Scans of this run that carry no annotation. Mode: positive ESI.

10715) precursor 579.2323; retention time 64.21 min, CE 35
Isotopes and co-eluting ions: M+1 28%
361.2571/7 373.1821/5 391.1538/6
403.2151/39 404.3113/16 405.4005/15
409.2491/9 413.3829/4 431.3232/14
449.4154/8 497.3365/3 515.3340/7
525.4017/6 533.3599/5 543.2781/27
560.6015/16 561.3152/100

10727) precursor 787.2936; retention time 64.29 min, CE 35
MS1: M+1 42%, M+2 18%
259.0991/4 277.2667/13 287.1628/6
305.1927/10 345.1863/3 363.2417/14
380.3199/6 381.1312/27 493.2562/4
510.5394/6 511.3590/22 581.2971/9
639.3676/5 656.6600/22 657.4542/100
711.3978/9 769.5205/6

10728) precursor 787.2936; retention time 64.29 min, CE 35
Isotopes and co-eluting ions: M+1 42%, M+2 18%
277.1846/12 287.0592/7 305.1259/14
311.1251/4 345.0820/4 363.1829/16
380.3592/4 381.1523/36 382.2667/4
493.2177/5 511.2695/35 512.3381/7
581.2820/7 639.4831/4 657.3979/100
658.3884/30 711.3336/8 769.3730/7

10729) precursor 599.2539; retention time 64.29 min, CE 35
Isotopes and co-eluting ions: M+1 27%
437.3574/11 469.5347/4 491.3710/3
523.4385/15 549.3411/3 554.5806/8
555.3965/49 567.1401/100 581.4379/6

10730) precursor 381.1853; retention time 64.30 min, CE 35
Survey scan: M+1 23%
122.9937/22 129.0853/10 142.9931/7
149.0497/3 167.0213/4 177.1780/6
181.1171/6 185.2314/3 241.1474/70
259.1353/7 273.2345/24 275.1707/54
289.2863/4 293.2670/7 317.2317/6
335.1076/10 349.3221/4 351.3416/4
352.2308/4 363.2922/100

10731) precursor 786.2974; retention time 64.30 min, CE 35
277.2504/11 286.1551/5 287.2015/4
304.0939/7 305.0726/7 362.0977/13
363.2715/4 380.1546/25 381.2259/8
492.1569/6 509.4294/7 510.2786/27
580.3566/6 655.5751/16 656.4559/100
657.3831/24 710.3282/9 768.4178/8

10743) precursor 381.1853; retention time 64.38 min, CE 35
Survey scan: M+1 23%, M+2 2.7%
123.0135/22 129.1151/6 131.0916/3
143.0312/4 149.0070/4 177.0659/5
181.1527/4 241.1530/100 273.1034/22
275.1961/72 317.3499/7 335.3021/4
363.2861/62

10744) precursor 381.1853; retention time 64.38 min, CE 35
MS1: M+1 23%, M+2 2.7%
122.9859/22 129.0000/5 176.9722/4
180.9946/5 235.1085/4 241.2159/54
242.1723/4 259.1788/6 273.1582/12
275.2764/42 276.2671/5 291.2390/5
293.2300/7 317.3083/6 335.1754/6
349.3633/8 353.3174/3 363.2509/100
364.3981/15

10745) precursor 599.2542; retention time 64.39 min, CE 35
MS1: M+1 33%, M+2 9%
257.2793/3 437.2136/26 451.4056/3
469.3392/6 479.4805/4 491.2495/5
523.2314/28 549.3262/3 554.3147/10
555.4310/85 566.4756/21 567.3104/100
581.3893/5

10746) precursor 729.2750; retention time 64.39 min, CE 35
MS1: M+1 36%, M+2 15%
271.2169/4 399.3191/4 529.4066/6
580.4135/3 581.3951/18 598.5137/20
599.4224/100 711.2698/4

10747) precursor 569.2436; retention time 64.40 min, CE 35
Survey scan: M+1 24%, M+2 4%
180.9487/8 235.1789/4 241.2084/3
273.1982/6 275.1470/10 277.1714/5
317.2201/11 319.2477/4 387.3464/3
403.3855/18 405.4017/16 420.3504/5
421.3937/45 438.2443/11 439.2692/14
475.2242/17 493.3637/9 505.3224/3
523.3693/4 533.2756/6 551.2073/100
559.6541/4

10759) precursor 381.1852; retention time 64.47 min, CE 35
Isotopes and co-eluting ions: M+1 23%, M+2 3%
122.9984/23 129.0211/11 130.9283/4
143.0949/6 167.0612/5 171.1007/3
177.0388/6 181.1706/4 241.1338/100
273.1479/27 275.1866/81 293.2816/3
317.2144/5 335.3703/5 363.2165/58

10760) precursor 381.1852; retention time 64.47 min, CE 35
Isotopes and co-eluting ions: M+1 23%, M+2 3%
123.0392/27 128.9903/8 130.9559/5
142.9868/3 149.0508/3 177.0882/6
181.0591/4 241.1590/95 259.1748/5
273.2239/21 275.1653/68 293.3244/6
317.3344/6 321.2324/3 335.2931/7
363.2278/100 364.3633/4

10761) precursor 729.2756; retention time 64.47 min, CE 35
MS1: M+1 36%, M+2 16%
271.2172/5 399.3517/4 529.2413/6
580.5222/4 581.4147/18 598.5577/21
599.4148/100 711.4657/3

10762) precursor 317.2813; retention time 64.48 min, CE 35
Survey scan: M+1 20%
251.2812/4 263.3290/8 281.2758/68
299.3104/100

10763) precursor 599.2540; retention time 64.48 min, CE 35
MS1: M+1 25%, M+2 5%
387.2285/3 437.3686/18 451.4149/3
469.3632/8 479.3456/5 491.4345/5
522.4847/4 523.3810/30 549.3846/3
554.5434/15 555.4044/100 566.3423/12
567.2707/85 581.4072/6

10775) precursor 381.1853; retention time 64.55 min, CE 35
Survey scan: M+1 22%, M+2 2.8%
123.0075/28 129.1446/8 131.0361/3
143.0522/3 177.1032/5 235.1896/5
241.1630/87 242.1628/4 259.2442/6
273.2539/18 275.2156/67 276.1488/3
291.3100/3 293.2886/9 317.2797/8
335.3607/12 363.2413/100 364.3399/4

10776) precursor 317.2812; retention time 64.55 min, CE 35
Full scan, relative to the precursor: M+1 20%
108.9549/3 251.2490/3 263.2571/9
281.3166/65 299.3183/100

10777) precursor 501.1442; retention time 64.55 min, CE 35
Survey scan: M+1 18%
144.9945/5 162.9982/44 284.9914/7
288.8528/3 302.9672/22 320.8763/100
324.3759/9 325.0647/26 339.0511/85
447.0827/6 465.1815/4 482.6620/81
483.2834/70

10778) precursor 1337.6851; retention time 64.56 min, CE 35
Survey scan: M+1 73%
847.5246/65 1019.6559/100 1077.4580/73
1283.3993/80

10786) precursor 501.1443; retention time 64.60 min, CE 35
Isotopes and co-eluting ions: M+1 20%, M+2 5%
144.9940/3 162.9828/44 285.0683/7
303.0111/26 320.1553/7 321.0263/78
324.3834/4 325.0208/34 338.8833/75
447.1852/3 482.1642/7 482.9518/100

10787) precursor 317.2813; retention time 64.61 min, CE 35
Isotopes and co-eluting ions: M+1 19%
263.2713/10 281.3228/74 299.3127/100

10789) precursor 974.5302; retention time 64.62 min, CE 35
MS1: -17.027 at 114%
294.3188/52 495.4412/24 584.0831/45
597.2535/61 697.4739/28 712.0381/28
718.0038/67 759.4182/17 780.1695/13
788.3336/21 804.3318/17 827.3572/37
843.6542/72 844.4187/17 853.4051/24
881.8694/40 884.2744/29 886.5234/38
914.0750/66 925.2690/100 927.9708/13
929.3738/96 930.3495/22 957.1475/55

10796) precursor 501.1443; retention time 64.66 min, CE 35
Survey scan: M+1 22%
144.9846/5 159.0125/3 162.8804/45
284.9175/7 303.1487/30 320.3531/17
320.9602/64 324.2957/4 324.9547/28
338.9387/55 446.9726/4 464.9757/4
482.2613/13 482.9414/100

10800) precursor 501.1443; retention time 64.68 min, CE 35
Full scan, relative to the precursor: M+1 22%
144.9174/3 163.0621/28 164.0533/7
209.1573/4 284.8517/9 286.0779/4
293.2499/4 302.8339/4 303.9512/12
320.3619/5 321.3535/31 322.1282/28
325.0031/11 325.8779/19 338.8174/26
339.9960/36 397.1753/4 436.7192/4
448.1833/12 449.1267/7 452.2224/4
469.2638/4 471.2962/6 474.5805/5
483.8027/100 484.4912/22 485.9632/7
492.9659/4

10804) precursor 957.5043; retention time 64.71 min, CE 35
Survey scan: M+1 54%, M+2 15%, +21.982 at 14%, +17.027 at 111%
329.3630/77 557.6042/57 561.5375/22
585.2275/30 600.5040/21 655.8425/31
664.6391/24 723.3527/19 791.7083/26
803.4137/30 809.4898/41 810.6680/49
826.4473/12 827.5692/29 832.3776/18
855.5123/40 893.5594/31 912.6892/75
937.4600/14 938.7460/100 939.5154/82
940.5047/29

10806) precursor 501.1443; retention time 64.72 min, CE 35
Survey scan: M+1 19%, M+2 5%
162.9956/27 164.0325/19 282.1426/13
321.4008/71 322.0779/36 324.8019/18
325.9480/31 338.9260/45 339.9962/30
359.8219/8 385.3607/11 401.2540/8
439.7420/9 442.1451/9 456.3156/13
457.2519/13 466.1855/20 469.3784/25
471.6930/9 476.4495/14 479.1114/9
481.8931/16 483.3404/31 484.0653/100
484.9825/15 489.5279/9 492.9424/28
493.7184/10

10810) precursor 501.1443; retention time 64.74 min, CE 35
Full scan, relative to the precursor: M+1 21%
163.0672/9 164.0742/13 177.0454/4
304.2397/6 318.8131/6 321.3163/42
322.1139/31 325.1427/11 326.0222/20
339.0489/18 339.9790/27 347.1380/3
357.4275/5 372.4148/4 437.3462/3
440.4084/4 448.1379/6 455.3024/7
457.2645/5 458.4680/9 466.0612/9
466.9913/3 473.4763/5 483.9521/100
486.1333/4 487.0951/4 492.6620/10
493.3784/11

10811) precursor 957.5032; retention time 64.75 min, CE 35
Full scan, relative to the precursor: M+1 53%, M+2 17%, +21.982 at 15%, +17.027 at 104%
361.3064/32 422.8970/73 474.4196/26
523.7965/16 541.0090/48 586.3784/21
617.5699/100 648.4174/26 651.6912/13
662.7401/60 684.6981/11 751.9236/15
780.6343/32 793.7692/42 804.4968/52
874.4830/45 902.2370/82 914.2551/13
925.9011/72 939.7619/40 940.6954/32

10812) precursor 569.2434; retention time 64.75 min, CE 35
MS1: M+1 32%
181.0928/8 235.1094/5 257.1600/4
259.1678/12 273.2261/8 275.2612/10
277.1489/8 291.2131/4 311.2032/4
317.2960/10 343.3688/7 389.4772/4
402.6916/4 403.3001/20 405.4268/12
420.7551/25 421.3665/54 437.2833/6
438.2944/21 439.2648/49 475.3875/13
492.4157/5 493.3379/18 523.3137/5
533.4562/8 550.2965/19 551.3445/100
559.8178/6

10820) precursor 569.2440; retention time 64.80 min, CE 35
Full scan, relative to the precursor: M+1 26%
181.1002/5 231.1174/4 235.1171/5
241.2210/4 259.2058/20 273.1070/11
275.1577/10 277.1378/6 291.2481/6
311.1774/4 317.3245/9 335.2695/6
343.2652/7 389.4012/5 403.2991/16
405.3048/13 420.4976/13 421.3514/83
437.1794/7 438.4026/28 439.2801/50
475.3324/14 492.3326/5 493.2935/24
533.4081/8 550.2653/12 551.3391/100
559.6180/8

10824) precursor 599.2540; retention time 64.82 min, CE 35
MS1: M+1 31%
365.3395/8 437.2383/9 469.2920/5
523.3573/4 555.3516/9 556.5079/3
567.2410/100 568.3480/31 581.3771/6

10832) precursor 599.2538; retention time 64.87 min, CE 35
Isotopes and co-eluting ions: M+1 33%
365.2289/4 437.3557/7 469.2814/3
523.3722/4 555.4803/5 566.3337/13
567.3102/100 580.3387/4 581.2943/5

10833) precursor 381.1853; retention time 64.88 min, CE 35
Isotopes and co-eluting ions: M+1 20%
123.0850/15 129.0434/8 167.0374/5
177.0418/4 185.0914/4 194.9570/5
201.0735/4 208.2296/11 221.1586/6
241.1887/57 250.2053/4 251.2382/5
265.1213/5 273.2994/14 275.2177/51
279.2495/5 283.1239/5 284.2681/4
293.2812/15 302.3734/5 317.2594/5
321.2089/4 323.2768/5 335.2926/29
344.3700/7 345.3285/4 349.1222/4
363.3133/100

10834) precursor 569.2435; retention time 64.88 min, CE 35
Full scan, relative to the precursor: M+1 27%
181.0259/10 205.1586/4 231.1906/6
234.9425/4 241.0853/4 259.2118/36
273.1945/8 275.2700/10 276.9446/6
291.2186/8 293.2282/4 317.3378/13
335.2882/9 345.1890/5 389.2966/6
403.3495/18 405.4241/13 421.2985/93
437.2389/7 438.3917/32 439.2625/55
475.4636/10 492.6789/10 493.3735/22
533.4641/5 550.5344/19 551.3214/100
559.5319/7

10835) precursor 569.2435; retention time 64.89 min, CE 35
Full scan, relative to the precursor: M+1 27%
405.3019/3 422.4600/15 423.3467/100
440.2385/4 441.2189/14 495.4279/9
552.3982/5 553.3433/5

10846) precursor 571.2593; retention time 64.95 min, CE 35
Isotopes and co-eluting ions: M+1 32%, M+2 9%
422.4922/12 423.3337/100 440.5250/4
441.2574/7 495.3875/8

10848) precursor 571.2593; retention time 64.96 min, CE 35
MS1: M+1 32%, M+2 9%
423.2847/100 424.3138/33 441.1358/12
495.3480/8

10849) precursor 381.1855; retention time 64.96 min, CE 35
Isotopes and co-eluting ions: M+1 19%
122.9102/8 161.1351/6 164.9721/5
177.0992/4 181.1233/4 189.1001/4
206.9724/13 208.0325/14 209.1327/4
219.1059/6 221.2177/5 241.1120/38
251.0583/6 259.2892/6 273.3327/5
275.1931/23 281.3103/4 283.2197/6
293.1748/7 302.1688/11 309.2441/7
321.3272/5 334.2759/5 335.2884/24
337.2773/5 353.3798/6 362.4458/28
363.3705/100

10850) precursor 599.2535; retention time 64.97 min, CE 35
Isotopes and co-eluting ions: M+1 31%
437.2064/7 469.2525/3 523.2631/3
567.2420/100 568.2581/37 581.4153/4

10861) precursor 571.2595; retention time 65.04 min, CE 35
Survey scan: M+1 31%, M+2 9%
422.4718/10 423.3571/100 441.2775/7
495.4853/6

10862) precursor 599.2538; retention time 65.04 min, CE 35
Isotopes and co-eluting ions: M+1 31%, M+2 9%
437.3409/4 567.1812/100

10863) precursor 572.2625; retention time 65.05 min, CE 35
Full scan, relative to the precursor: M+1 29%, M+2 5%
423.3029/100 424.2877/25 441.1346/11
495.3185/7

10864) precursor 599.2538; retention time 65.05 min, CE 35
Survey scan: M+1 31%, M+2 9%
437.3008/5 567.2315/100 568.3307/27
581.2992/3

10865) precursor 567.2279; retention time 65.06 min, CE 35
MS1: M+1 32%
257.1834/9 289.2729/9 333.1041/3
419.2758/18 437.2014/100 491.3015/13
549.4257/11

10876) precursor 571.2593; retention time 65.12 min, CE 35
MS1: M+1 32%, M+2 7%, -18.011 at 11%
423.3585/100 424.3591/20 441.2192/10
495.3072/7

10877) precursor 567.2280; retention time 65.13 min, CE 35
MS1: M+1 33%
257.1874/8 289.2071/8 419.2264/17
437.1750/100 491.1988/14 523.3937/4
549.1696/11

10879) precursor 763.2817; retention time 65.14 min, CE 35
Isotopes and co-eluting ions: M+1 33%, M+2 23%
571.4833/4 597.3328/20 615.3873/32
632.5986/10 633.3627/100 745.3886/9

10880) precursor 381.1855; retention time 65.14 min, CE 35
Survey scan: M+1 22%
123.0375/8 148.8505/3 181.1292/5
201.1447/4 208.1154/5 211.1469/5
217.2276/4 221.1252/4 231.2143/4
241.2456/13 275.2577/16 277.3066/4
293.2858/9 302.6822/4 309.3610/4
321.3607/6 323.3606/10 335.2346/16
344.3140/4 350.3927/4 362.6565/38
363.3393/100

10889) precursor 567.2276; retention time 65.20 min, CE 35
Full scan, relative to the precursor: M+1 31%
257.1652/9 289.1495/9 333.1581/5
419.3216/55 437.1708/100 491.2324/18
523.4799/14 549.3339/12

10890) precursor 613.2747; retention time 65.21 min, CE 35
395.0613/10 401.3412/10 419.2449/4
425.2330/3 443.1949/4 447.2877/4
455.2563/3 465.2815/6 482.3564/5
541.3376/4 545.3771/4 549.3964/7
559.4377/10 563.3315/7 577.3193/51
581.5459/10 594.5948/18 595.3417/100

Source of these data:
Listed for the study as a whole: Petroselinum crispum, blank sample
MS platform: LTQ-FT (Thermo Fisher Scientific)
Sample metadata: treatment: cultivation shelf grown, 15N labeled; organism: Petroselinum crispum; cultivar: Paramount; tissue: root
Title: LC-MS analysis of parsley
